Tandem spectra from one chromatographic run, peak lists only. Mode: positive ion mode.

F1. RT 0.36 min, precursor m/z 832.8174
80.947 / 100,
82.947 / 14,
90.976 / 37,
206.892 / 15,
214.926 / 11,
220.934 / 30,
256.815 / 12,
270.858 / 16,
278.903 / 23,
288.913 / 15,
320.784 / 8,
378.753 / 7,
386.778 / 10,
454.782 / 14

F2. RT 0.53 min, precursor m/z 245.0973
52.939 / 23,
53.039 / 11,
55.933 / 40,
56.941 / 8,
70.944 / 17,
70.958 / 14,
72.938 / 100,
86.954 / 9,
98.905 / 5,
101.016 / 22,
130.060 / 17,
134.158 / 4,
142.918 / 12,
199.088 / 19

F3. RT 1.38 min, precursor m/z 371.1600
70.061 / 29,
91.054 / 100,
130.065 / 77,
147.985 / 5,
182.081 / 33,
316.100 / 35

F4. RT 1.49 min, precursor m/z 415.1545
55.019 / 16,
57.031 / 26,
92.063 / 15,
93.065 / 16,
103.053 / 14,
107.044 / 17,
127.047 / 16,
130.068 / 17,
152.065 / 16,
168.065 / 18,
168.912 / 13,
169.074 / 100,
172.071 / 17,
173.079 / 22

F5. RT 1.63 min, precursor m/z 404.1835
77.038 / 30,
91.056 / 24,
103.054 / 55,
115.056 / 19,
128.061 / 39,
129.068 / 22,
130.063 / 44,
144.080 / 100,
172.075 / 21,
173.080 / 25,
183.067 / 25,
184.072 / 54,
198.092 / 34,
210.087 / 29

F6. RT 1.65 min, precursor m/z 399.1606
92.057 / 46,
115.055 / 73,
118.062 / 52,
129.068 / 64,
130.067 / 58,
131.081 / 61,
143.044 / 81,
144.080 / 100,
153.065 / 58,
154.062 / 54,
167.074 / 52,
172.073 / 58,
184.074 / 55,
196.075 / 45

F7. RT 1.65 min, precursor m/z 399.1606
79.053 / 40,
83.048 / 29,
91.051 / 33,
103.057 / 26,
115.053 / 100,
117.066 / 24,
143.052 / 54,
143.064 / 43,
144.078 / 44,
160.074 / 24,
165.071 / 39,
183.069 / 26,
283.112 / 26,
286.075 / 23

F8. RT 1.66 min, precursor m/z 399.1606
91.058 / 16,
124.894 / 27,
129.069 / 31,
130.063 / 30,
131.076 / 37,
141.065 / 51,
143.052 / 25,
151.056 / 18,
172.070 / 45,
183.073 / 100,
197.080 / 18,
210.079 / 39,
272.103 / 17,
307.087 / 16

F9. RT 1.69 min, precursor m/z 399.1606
58.063 / 52,
77.041 / 93,
79.053 / 55,
105.072 / 58,
115.058 / 49,
127.061 / 51,
128.050 / 69,
134.057 / 66,
141.066 / 100,
144.079 / 53,
168.083 / 58,
204.800 / 62,
244.107 / 58,
298.090 / 53

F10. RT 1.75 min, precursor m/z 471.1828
77.038 / 40,
91.053 / 100,
173.082 / 18,
197.084 / 47,
198.083 / 54

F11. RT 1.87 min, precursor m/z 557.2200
69.036 / 100,
87.042 / 20,
111.049 / 15,
127.020 / 8,
129.040 / 15,
137.021 / 5,
164.112 / 17,
173.040 / 22,
174.048 / 30,
185.086 / 15,
195.058 / 14,
196.064 / 21,
213.073 / 8

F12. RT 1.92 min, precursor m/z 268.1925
51.023 / 24,
65.038 / 22,
66.045 / 25,
77.039 / 42,
91.053 / 78,
106.062 / 22,
107.058 / 27,
117.056 / 28,
118.063 / 74,
129.068 / 22,
141.066 / 20,
166.063 / 34,
167.071 / 100,
168.077 / 74

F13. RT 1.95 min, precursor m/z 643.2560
69.033 / 61,
83.032 / 18,
105.072 / 19,
109.030 / 42,
126.985 / 73,
127.033 / 18,
146.998 / 16,
195.058 / 100,
196.060 / 78,
213.060 / 14,
281.094 / 63,
282.101 / 21,
299.099 / 61,
300.109 / 21

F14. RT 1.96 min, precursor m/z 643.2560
69.032 / 37,
82.993 / 18,
109.024 / 93,
127.042 / 6,
171.017 / 14,
195.062 / 98,
196.067 / 8,
196.109 / 9,
213.069 / 35,
240.140 / 16,
281.094 / 100,
299.103 / 11,
301.112 / 8,
367.141 / 18

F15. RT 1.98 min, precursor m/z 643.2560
69.027 / 13,
108.997 / 38,
127.017 / 13,
128.012 / 22,
163.100 / 10,
195.037 / 100,
196.043 / 4,
213.045 / 28,
215.028 / 8,
281.066 / 46,
282.062 / 18,
299.072 / 14,
367.100 / 35,
385.118 / 14

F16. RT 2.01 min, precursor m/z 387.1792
65.032 / 4,
69.025 / 5,
77.031 / 51,
79.046 / 41,
80.050 / 4,
91.045 / 10,
93.057 / 3,
103.044 / 22,
104.046 / 4,
105.058 / 100,
106.063 / 9

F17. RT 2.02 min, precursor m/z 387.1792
51.017 / 4,
55.047 / 6,
65.030 / 4,
77.030 / 55,
79.045 / 45,
80.048 / 4,
91.043 / 9,
93.058 / 5,
103.042 / 15,
105.058 / 100,
106.063 / 6,
144.063 / 5,
154.044 / 4

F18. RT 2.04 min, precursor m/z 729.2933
69.032 / 4,
109.022 / 10,
127.034 / 4,
195.062 / 100,
196.059 / 10,
197.069 / 4,
213.073 / 19,
281.097 / 72,
282.095 / 11,
299.104 / 11,
300.108 / 8,
367.140 / 18,
368.133 / 6,
385.141 / 13

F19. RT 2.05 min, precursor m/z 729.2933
109.025 / 7,
127.033 / 5,
173.078 / 4,
195.063 / 67,
213.070 / 15,
281.099 / 100,
282.098 / 13,
283.098 / 5,
284.103 / 3,
299.100 / 12,
367.130 / 13,
368.136 / 3,
453.153 / 3

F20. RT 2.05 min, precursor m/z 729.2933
69.033 / 6,
109.026 / 9,
110.029 / 4,
173.037 / 7,
195.064 / 100,
196.071 / 8,
197.065 / 6,
213.074 / 12,
281.100 / 64,
282.103 / 15,
299.107 / 11,
367.122 / 4,
367.151 / 5,
385.151 / 4

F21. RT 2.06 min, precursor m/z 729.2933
105.071 / 6,
109.042 / 15,
127.055 / 6,
195.094 / 90,
196.101 / 7,
213.108 / 29,
281.146 / 100,
282.148 / 12,
299.161 / 15,
300.159 / 7,
351.239 / 6,
367.195 / 11,
368.203 / 5,
385.212 / 8

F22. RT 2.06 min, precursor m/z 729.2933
105.072 / 4,
109.044 / 8,
111.031 / 4,
127.059 / 6,
195.098 / 100,
213.113 / 10,
228.061 / 6,
281.152 / 48,
281.184 / 4,
282.151 / 14,
283.150 / 7,
299.165 / 9,
300.166 / 5,
367.206 / 15

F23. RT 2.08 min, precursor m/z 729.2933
85.033 / 5,
109.044 / 7,
110.049 / 4,
127.058 / 12,
195.096 / 100,
213.110 / 10,
214.122 / 4,
269.145 / 3,
281.148 / 85,
282.154 / 13,
299.167 / 4,
367.199 / 13,
454.247 / 7,
455.247 / 5

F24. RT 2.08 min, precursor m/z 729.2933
69.045 / 11,
109.043 / 6,
127.058 / 11,
195.096 / 94,
196.100 / 12,
197.101 / 7,
213.110 / 10,
213.126 / 5,
215.114 / 6,
281.149 / 100,
282.154 / 11,
299.165 / 13,
367.197 / 17,
369.172 / 4

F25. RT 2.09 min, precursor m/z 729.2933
69.045 / 14,
111.032 / 8,
122.996 / 7,
127.058 / 11,
195.097 / 100,
196.101 / 11,
197.097 / 7,
213.111 / 11,
214.110 / 8,
281.151 / 74,
282.156 / 17,
300.159 / 12,
300.178 / 8,
386.216 / 6

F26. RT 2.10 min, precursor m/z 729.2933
69.033 / 8,
129.008 / 16,
186.994 / 17,
195.062 / 83,
196.057 / 13,
213.080 / 39,
214.075 / 10,
281.096 / 100,
282.099 / 22,
297.137 / 10,
299.105 / 27,
367.143 / 28,
368.141 / 9,
453.157 / 25

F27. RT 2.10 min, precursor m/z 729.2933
87.048 / 17,
109.027 / 19,
127.038 / 9,
195.062 / 63,
213.070 / 14,
214.079 / 7,
232.106 / 8,
234.090 / 9,
281.096 / 100,
282.112 / 9,
283.092 / 9,
299.102 / 8,
367.128 / 6,
454.163 / 11

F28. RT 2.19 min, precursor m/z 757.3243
110.026 / 12,
127.035 / 11,
195.061 / 100,
196.060 / 29,
213.072 / 20,
214.072 / 20,
223.092 / 16,
223.114 / 8,
281.096 / 81,
282.100 / 8,
309.122 / 18,
367.124 / 9,
368.131 / 19,
386.157 / 19

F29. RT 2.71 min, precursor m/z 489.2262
77.037 / 14,
79.054 / 15,
91.053 / 15,
92.057 / 3,
93.069 / 3,
103.053 / 9,
105.069 / 100,
106.074 / 9,
119.048 / 8

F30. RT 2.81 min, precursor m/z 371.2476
77.037 / 4,
142.065 / 4,
156.080 / 3,
157.088 / 12,
158.094 / 11,
167.071 / 3,
182.097 / 8,
183.099 / 3,
184.112 / 22,
325.169 / 9,
339.185 / 100,
340.190 / 27,
341.191 / 5,
355.218 / 4

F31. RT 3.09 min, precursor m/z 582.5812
55.064 / 11,
57.080 / 100,
58.084 / 4,
67.065 / 4,
69.081 / 4,
70.076 / 31,
71.081 / 4,
71.097 / 18,
85.119 / 14,
88.090 / 28,
89.093 / 7,
95.101 / 9,
102.111 / 4,
311.339 / 6

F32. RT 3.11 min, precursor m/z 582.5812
55.065 / 12,
57.080 / 100,
58.083 / 4,
70.077 / 26,
71.098 / 16,
73.041 / 6,
81.082 / 7,
85.116 / 10,
88.091 / 55,
97.118 / 5,
102.109 / 4,
106.107 / 3,
109.117 / 4,
311.350 / 4

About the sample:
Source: Antarctic bacteria
MS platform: Agilent QTOF
Medium: CGA
Study: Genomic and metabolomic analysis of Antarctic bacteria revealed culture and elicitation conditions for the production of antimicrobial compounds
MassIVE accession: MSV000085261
